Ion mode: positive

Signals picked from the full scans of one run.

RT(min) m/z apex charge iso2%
5.74 769.191 4.1e1 - -
5.74 186.958 3.4e1 - -
5.75 890.562 1.5e1 - -
5.76 141.959 5.1e1 - -
5.76 458.723 1.4e1 - -
5.77 111.984 1.9e1 - -
5.78 493.118 3.1e1 - -
5.78 213.147 6.7e1 - -
5.79 986.456 1.7e1 - -
5.79 1075.445 1.6e1 - -
5.81 271.187 2.5e1 - -
5.83 1572.109 3.9e1 - -
5.83 186.955 3.0e1 - -
5.84 219.099 6.5e1 - -
5.84 468.228 3.4e1 - -
5.85 341.140 1.6e1 - -
5.87 113.963 6.7e1 - -
5.87 115.964 1.7e1 - -
5.87 111.979 1.3e1 - -
5.88 227.025 4.3e1 - -
5.88 817.177 1.3e1 - -
5.90 110.017 2.0e1 - -
5.91 831.206 3.8e1 - -
5.91 832.222 1.8e1 - -
5.92 515.244 4.6e1 - -
5.92 121.026 3.6e1 - -
5.92 771.195 1.9e1 - -
5.93 237.953 5.8e1 - -
5.93 1463.706 2.3e1 - -
5.94 139.035 6.9e1 - -
5.94 111.017 6.6e1 - -
5.94 689.191 3.6e1 - -
5.94 115.966 1.3e1 - -
5.94 358.136 6.7e1 - -
5.94 341.132 4.7e1 - -
5.96 659.186 4.2e1 - -
5.99 687.174 3.9e1 - -
6.00 745.186 6.2e1 - -
6.00 1123.277 2.6e1 - -
6.01 212.135 7.2e1 - -
6.02 100.506 1.6e1 - -
6.04 102.013 1.6e1 - -
6.05 700.188 6.9e1 - -
6.05 186.952 3.5e1 - -
6.05 130.009 1.6e1 - -
6.06 719.189 2.5e1 - -
6.07 719.199 2.6e1 - -
6.07 677.204 1.3e1 - -
6.08 353.082 4.1e1 - -
6.08 557.154 2.9e1 - -
6.09 497.144 2.5e1 - -
6.11 331.077 5.8e1 - -
6.11 509.127 2.9e1 - -
6.11 761.188 2.9e1 - -
6.11 115.962 1.5e1 - -
6.13 629.117 6.2e1 - -
6.15 817.194 1.8e1 - -
6.16 111.981 1.9e1 - -
6.16 692.195 1.4e1 - -
6.16 130.966 5.3e1 - -
6.17 112.015 2.4e1 - -
6.18 128.951 5.4e1 - -
6.22 158.002 3.1e1 - -
6.22 477.130 1.8e1 - -
6.25 643.158 2.3e1 - -
6.29 509.131 5.6e1 - -
6.29 159.961 1.3e1 - -
6.30 128.948 4.4e1 - -
6.30 186.955 3.3e1 - -
6.33 161.129 3.1e1 - -
6.33 301.248 3.1e1 - -
6.33 182.972 1.6e1 - -
6.33 613.148 3.2e1 - -
6.34 111.019 4.4e1 - -
6.35 156.964 1.3e1 - -
6.36 457.105 3.8e1 - -
6.36 442.264 2.9e1 - -
6.36 110.014 2.1e1 - -
6.37 102.012 1.7e1 - -
6.37 809.252 1.3e1 - -
6.38 128.950 4.7e1 - -
6.39 115.964 1.8e1 - -
6.39 858.259 1.5e1 - -
6.40 281.225 5.7e1 - -
6.40 158.001 3.1e1 - -
6.40 808.185 1.7e1 - -
6.41 824.278 7.2e1 1 -
6.41 1539.413 2.6e1 - -
6.41 743.210 2.5e1 - -
6.41 878.173 1.7e1 - -
6.41 182.978 1.6e1 - -
6.42 556.141 4.3e1 - -
6.44 141.958 5.4e1 - -
6.45 102.091 1.4e1 - -
6.47 729.189 7.3e1 - -
6.49 166.086 1.8e1 - -
6.49 186.954 4.3e1 - -
6.49 405.114 4.1e1 - -
6.50 130.967 5.9e1 - -
6.50 128.949 4.8e1 - -
